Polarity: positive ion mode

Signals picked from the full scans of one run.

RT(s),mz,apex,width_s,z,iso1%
358,246.125,3.8e3,9,-,-
359,570.282,7.9e3,4,1,30
359,579.291,1.0e4,4,1,30
359,635.250,8.8e3,4,1,25
359,302.214,8.5e3,3,1,20
359,495.324,5.5e3,5,-,-
359,619.279,6.8e3,5,1,29
359,318.127,5.0e3,4,2,32
359,652.290,4.5e3,3,1,37
359,295.658,3.8e3,2,-,-
360,460.280,2.6e4,3,1,23
360,455.187,1.6e4,3,-,-
360,497.197,8.8e3,3,1,25
360,524.275,8.4e3,2,-,-
360,250.634,7.5e3,3,-,-
360,457.227,6.8e3,3,-,-
360,540.239,5.4e3,2,-,-
360,300.601,5.3e3,3,-,-
360,277.597,5.1e3,2,-,-
360,561.283,4.5e3,3,-,-
360,306.279,4.2e3,3,-,-
360,603.291,2.0e4,4,-,-
360,361.272,7.6e3,4,1,30
360,496.213,4.3e3,3,-,-
360,350.319,4.0e3,3,-,-
360,518.292,1.9e4,2,2,53
360,279.092,1.2e4,18,-,-
360,457.401,1.2e4,3,1,28
360,659.247,9.9e3,5,1,29
360,537.260,4.1e3,2,2,51
360,530.790,4.0e3,2,-,-
361,188.919,1.5e4,1,-,-
361,101.949,1.3e4,1,-,-
361,273.955,6.6e3,2,-,-
361,77.038,4.4e3,2,-,-
361,343.194,3.5e3,3,-,-
361,330.125,1.7e4,4,-,-
361,643.276,1.2e4,4,1,33
361,626.274,5.8e3,4,-,-
361,507.243,5.6e3,2,-,-
361,506.737,3.9e3,2,-,-
361,621.283,2.9e4,3,1,24
361,459.355,2.9e4,3,-,-
361,627.296,2.1e4,3,-,-
361,551.313,1.8e4,2,2,54
361,521.985,1.7e4,2,-,-
361,313.634,1.6e4,3,2,42
361,628.295,1.5e4,3,-,-
361,544.576,1.1e4,2,-,-
361,588.313,1.1e4,3,1,39
361,281.645,1.0e4,2,-,-
361,550.304,8.9e3,2,2,64
361,319.194,8.7e3,4,1,22
361,531.324,8.6e3,2,2,76
361,288.635,7.9e3,3,-,-
361,330.620,7.8e3,3,2,30
361,589.791,7.5e3,3,-,-
361,240.099,7.3e3,3,-,-
361,279.948,7.2e3,1,-,-
361,530.287,6.9e3,3,-,-
361,372.528,6.8e3,2,3,55
361,283.657,6.4e3,3,2,42
361,581.799,6.3e3,2,-,-
361,333.625,5.6e3,3,-,-
361,308.622,5.2e3,3,2,34
361,610.304,4.6e3,3,1,51
361,316.609,4.1e3,3,2,36
361,689.260,4.0e3,3,-,-
362,327.077,5.9e3,4,-,-
362,281.151,4.8e3,3,-,-
363,436.282,2.3e4,4,1,21
363,472.344,7.9e3,2,1,28
363,472.339,7.7e3,3,1,29
363,236.999,4.3e3,23,-,-
364,237.002,4.2e3,3,-,-
365,184.003,1.1e4,7,-,-
365,272.936,6.8e3,6,-,-
365,330.335,1.1e4,3,1,23
365,231.907,5.5e3,12,-,-
365,217.104,3.7e3,46,-,-
365,426.297,7.0e3,1,-,-
366,386.326,1.3e4,3,1,27
366,466.293,1.3e4,3,1,21
366,176.554,3.8e3,26,-,-
367,255.945,1.1e4,11,-,-
367,231.618,4.6e3,2,2,29
367,235.169,2.3e4,3,1,19
367,468.345,1.3e4,3,1,24
367,424.553,1.2e4,2,-,-
368,508.339,3.1e4,3,1,22
368,273.646,7.0e3,3,-,-
368,337.102,4.9e3,7,-,-
368,282.903,4.1e3,17,-,-
368,437.192,3.5e3,10,-,-
368,528.307,1.1e4,3,1,30
368,479.262,8.7e3,2,-,-
368,530.319,3.7e3,4,1,29
368,376.331,9.7e3,3,-,-
368,365.135,5.1e3,3,-,-
368,398.318,4.2e3,3,-,-
369,449.199,6.6e3,2,-,-
369,125.084,4.2e3,37,-,-
369,268.301,1.4e4,3,-,-
369,476.274,1.2e4,3,1,23
369,492.242,8.3e3,3,1,26
369,286.310,3.1e4,3,1,16
369,570.358,2.5e4,2,1,27
369,246.623,1.5e4,2,2,25
369,304.654,6.9e3,3,2,50
369,546.359,5.9e3,3,1,34
369,506.360,3.6e3,3,-,-
369,133.062,3.6e3,12,-,-
370,570.353,2.3e4,3,1,30
370,546.352,6.6e3,3,1,30
370,287.312,5.7e3,3,-,-
370,592.333,3.7e3,3,1,36
370,279.233,3.0e4,3,-,-
370,279.092,1.1e4,17,-,-
370,184.073,2.5e4,3,-,-
370,462.298,2.3e4,3,1,21
370,309.624,2.1e4,3,2,34
370,534.295,1.2e4,3,1,26
370,515.307,1.2e4,3,-,-
370,340.319,4.8e3,4,-,-
370,318.624,4.2e3,3,-,-
370,597.282,1.4e4,3,1,29
370,496.741,1.3e4,2,-,-
370,240.099,1.2e4,3,-,-
370,515.314,1.2e4,2,-,-
370,268.660,1.1e4,2,2,27
370,603.295,1.0e4,3,-,-
370,336.219,9.3e3,3,-,-
370,301.634,7.7e3,3,2,42
370,459.253,6.6e3,2,-,-
370,317.193,4.4e3,2,-,-
370,518.554,4.2e3,2,-,-
370,335.188,3.5e3,4,-,-
371,452.321,3.0e4,3,1,23
371,276.650,1.3e4,3,2,31
371,564.311,6.0e3,3,1,39
371,295.195,4.2e3,4,-,-
371,435.286,1.5e4,31,-,-
372,246.125,5.4e3,11,-,-
372,474.358,4.6e3,3,-,-
372,229.140,4.4e3,107,-,-
372,259.634,4.5e3,3,-,-
373,272.933,6.8e3,3,-,-
373,341.305,4.4e3,27,1,24
373,301.074,4.1e3,48,-,-
373,332.332,6.8e3,4,1,28
373,282.903,4.5e3,8,-,-
373,502.289,3.9e3,5,-,-
374,605.543,6.5e3,3,1,45
374,475.279,5.8e3,17,-,-
374,303.231,9.2e3,3,1,22
374,337.103,4.2e3,5,-,-
375,504.307,1.7e4,3,1,26
375,125.085,4.8e3,7,-,-
375,398.325,4.1e3,4,-,-
375,149.082,3.6e3,30,-,-
375,796.540,1.4e4,3,1,42
375,184.003,1.0e4,4,-,-
375,491.243,6.8e3,15,-,-
376,292.654,1.9e4,3,2,29
376,548.297,4.4e3,3,-,-
376,757.467,1.4e4,3,-,-
376,352.309,3.9e3,3,-,-
376,336.309,3.0e4,3,1,17
376,568.336,2.1e4,2,1,25
376,151.096,1.3e4,2,-,-
376,316.230,9.1e3,4,1,19
376,329.209,8.3e3,3,-,-
376,401.287,7.1e3,3,1,18
376,375.205,6.6e3,3,-,-
376,390.336,6.3e3,3,-,-
376,265.596,5.9e3,3,-,-
376,560.223,5.3e3,3,-,-
376,165.104,4.5e3,2,-,-
376,622.196,4.0e3,3,-,-
376,396.333,3.6e3,3,-,-
377,255.628,2.7e4,2,-,-
377,538.244,1.5e4,2,1,35
377,380.336,1.1e4,3,1,23
377,279.096,9.6e3,2,-,-
377,555.234,8.0e3,2,1,22
377,288.600,7.4e3,3,-,-
377,510.210,6.5e3,2,1,29
377,560.230,5.4e3,2,-,-
377,467.204,5.1e3,2,-,-
377,379.304,4.6e3,3,-,-
377,352.304,4.1e3,2,-,-
377,484.251,4.0e3,1,-,-
377,561.142,3.6e3,3,-,-
377,473.266,3.1e4,2,2,38
377,454.679,2.6e4,2,-,-
377,247.125,2.5e4,3,-,-
377,365.135,1.8e4,3,1,20
377,490.222,1.6e4,3,-,-
377,282.277,1.2e4,3,-,-
377,945.522,1.1e4,2,1,45
377,433.232,9.9e3,3,1,22
377,472.212,8.7e3,3,-,-
377,454.788,7.5e3,1,-,-
377,492.741,5.8e3,2,-,-
377,691.462,4.9e3,3,-,-
377,465.278,4.3e3,2,2,65
377,393.243,4.1e3,2,-,-
377,907.573,3.9e3,2,1,53
377,457.296,3.7e3,3,-,-
377,729.411,3.5e3,2,-,-
377,714.442,1.1e4,3,1,24
377,604.303,6.4e3,5,1,44
377,739.902,4.9e3,2,2,59
377,431.186,4.4e3,4,-,-
377,692.486,3.5e3,4,-,-
378,450.357,2.4e4,3,1,26
378,513.262,1.9e4,2,2,42
378,486.300,1.6e4,2,2,66
378,259.147,8.9e3,3,-,-
378,505.276,8.8e3,3,2,49
378,472.770,6.9e3,2,-,-
378,343.194,3.6e3,4,-,-
378,987.567,3.2e4,2,1,42
378,993.122,8.2e3,2,1,40
378,752.942,7.9e3,3,1,40
378,792.425,6.0e3,1,2,60
378,971.591,5.9e3,2,1,59
378,685.389,5.4e3,4,1,38
378,463.761,5.3e3,3,2,46
378,521.328,5.1e3,4,-,-
378,474.749,4.3e3,3,-,-
378,664.726,3.8e3,2,-,-
378,760.927,3.7e3,2,2,78
378,647.434,9.6e3,4,-,-
378,521.970,4.6e3,2,-,-
378,317.609,4.0e3,5,-,-
378,200.973,3.5e3,5,-,-
379,754.988,2.2e4,2,2,93
379,289.177,2.0e4,3,2,40
379,797.477,1.9e4,3,2,76
379,301.634,1.9e4,4,1,25
379,269.647,1.8e4,3,-,-
379,500.685,1.6e4,2,-,-
379,557.795,1.6e4,3,2,51
379,565.782,1.3e4,3,-,-
379,525.299,1.2e4,3,2,35
379,534.790,1.2e4,3,1,28
379,482.735,1.1e4,3,2,45
379,374.189,1.1e4,3,2,43
379,517.310,1.0e4,2,2,38
379,557.288,8.6e3,3,-,-
379,565.310,7.7e3,4,-,-
379,342.337,7.4e3,3,-,-
379,291.617,6.3e3,3,-,-
379,336.221,5.9e3,2,-,-
379,991.989,5.8e3,1,-,-
379,159.946,5.6e3,3,-,-
379,296.056,5.0e3,3,-,-
379,148.533,5.0e3,4,-,-
379,564.774,4.9e3,3,-,-
379,771.959,4.8e3,2,1,56
379,260.658,4.8e3,1,-,-
379,499.577,4.7e3,2,-,-
379,290.175,4.6e3,4,-,-
379,275.634,4.6e3,3,-,-
379,136.931,4.4e3,4,-,-
379,326.111,4.4e3,4,2,43
379,783.963,4.2e3,2,2,102
379,926.514,4.2e3,2,1,55
379,730.399,3.9e3,3,2,59
379,516.051,3.6e3,2,-,-
379,524.300,3.0e4,3,2,34
379,515.545,2.8e4,2,-,-
379,267.943,2.5e4,3,-,-
379,564.314,2.5e4,4,-,-
379,259.658,2.1e4,2,2,40
379,177.957,1.8e4,4,-,-
379,500.848,1.5e4,2,-,-
379,805.463,1.4e4,3,2,78
379,598.278,1.4e4,4,1,15
379,351.202,1.3e4,3,3,57
379,277.665,1.1e4,4,2,42
379,297.147,9.9e3,3,2,38
379,788.980,8.9e3,3,2,98
379,586.303,8.5e3,4,-,-
379,566.294,7.7e3,3,-,-
379,522.794,7.6e3,3,-,-
379,543.275,6.8e3,3,2,58
379,521.638,6.6e3,2,3,65
379,268.318,6.2e3,3,-,-
379,499.476,6.1e3,2,-,-
379,796.974,5.8e3,2,-,-
379,570.263,5.1e3,3,-,-
379,140.543,4.8e3,4,-,-
379,270.144,4.5e3,3,-,-
379,314.029,4.4e3,3,-,-
379,648.457,4.4e3,2,-,-
379,774.462,3.9e3,2,-,-
379,327.121,3.9e3,5,-,-
379,518.732,2.8e4,3,-,-
379,557.801,1.6e4,3,2,49
379,603.409,1.2e4,3,-,-
379,602.272,9.8e3,4,-,-
379,641.364,6.5e3,4,1,38
379,620.690,6.0e3,3,-,-
379,485.779,5.7e3,3,-,-
379,298.145,4.9e3,4,-,-
379,321.182,4.4e3,3,-,-
379,552.263,3.9e3,3,-,-
379,296.621,3.8e3,4,-,-
380,502.288,1.8e4,3,-,-
380,475.214,1.4e4,3,-,-
380,318.616,1.1e4,5,-,-
380,595.265,8.6e3,3,1,35
380,302.135,8.4e3,4,-,-
380,240.099,6.4e3,5,-,-
380,553.793,6.4e3,3,2,62
380,493.793,5.6e3,4,-,-
380,319.608,3.6e3,4,-,-
380,318.119,1.0e4,5,-,-
380,619.263,5.5e3,5,-,-
380,664.241,5.3e3,4,-,-
380,665.259,5.2e3,5,-,-
380,775.985,3.9e3,3,2,92
380,603.295,2.6e4,5,-,-
380,528.320,1.9e4,3,2,47
380,559.384,1.6e4,4,-,-
380,604.435,7.4e3,3,-,-
380,618.246,5.6e3,5,-,-
381,576.655,1.4e4,3,-,-
381,611.247,7.5e3,6,-,-
381,306.127,6.6e3,7,2,29
381,570.352,4.6e3,2,-,-
381,782.571,4.4e3,3,1,41
381,365.135,2.2e4,3,1,20
381,555.291,1.1e4,6,1,19
381,606.306,1.0e4,3,1,31
381,522.589,8.9e3,2,-,-
381,272.666,5.9e3,3,-,-
381,532.618,1.6e4,2,-,-
381,560.411,1.2e4,3,1,29
381,322.630,4.7e3,3,-,-
381,424.338,3.9e3,3,-,-
381,561.412,3.8e3,3,-,-
381,553.311,8.0e3,3,1,29
381,299.165,6.2e3,3,-,-
381,403.357,4.9e3,3,-,-
382,437.200,9.1e3,4,-,-
382,509.283,8.3e3,3,-,-
382,255.140,4.6e3,4,2,37
382,435.810,3.6e3,4,-,-
382,400.701,1.1e4,2,-,-
382,488.583,9.4e3,3,-,-
382,363.246,4.6e3,3,-,-
382,472.360,2.8e4,3,-,-
382,516.385,1.8e4,3,1,28
382,315.180,5.8e3,4,-,-
382,227.127,4.3e3,3,-,-
382,246.125,4.3e3,13,-,-
382,125.083,4.1e3,5,-,-
383,428.333,2.4e4,4,1,24
383,271.154,1.2e4,3,1,17
383,405.467,8.2e3,2,-,-
383,465.259,6.3e3,4,1,28
383,232.927,5.2e3,6,-,-
383,121.065,4.5e3,3,-,-
383,377.211,4.4e3,4,1,24
383,337.107,3.8e3,7,-,-
383,408.292,1.4e4,3,1,28
383,337.273,1.1e4,5,1,23
383,356.279,7.1e3,4,-,-
383,547.234,7.0e3,4,1,31
383,627.529,4.0e3,3,-,-
383,165.046,3.8e3,8,-,-
383,507.295,3.6e3,5,-,-
383,214.918,3.0e4,7,-,-
383,317.207,2.0e4,4,1,19
383,473.265,1.2e4,5,1,22
383,384.305,1.1e4,4,-,-
383,184.002,8.9e3,4,-,-
383,239.966,6.8e3,7,-,-
383,531.266,6.5e3,4,1,28
383,430.275,5.7e3,3,1,25
383,491.247,5.6e3,6,-,-
383,198.939,4.8e3,6,-,-
383,463.266,4.2e3,2,-,-
383,160.987,3.8e3,7,-,-
384,143.996,1.3e4,7,-,-
384,255.945,9.3e3,7,-,-
384,272.936,6.0e3,5,-,-
384,231.907,4.8e3,6,-,-
384,277.216,4.6e3,2,-,-
384,84.960,2.3e4,7,-,-
384,142.977,2.2e4,7,-,-
384,167.013,1.0e4,7,-,-
384,303.232,4.5e3,3,-,-
384,110.009,1.2e4,7,-,-
384,185.114,5.8e3,6,-,-
384,603.530,3.7e3,5,-,-
385,327.248,4.8e3,5,1,23
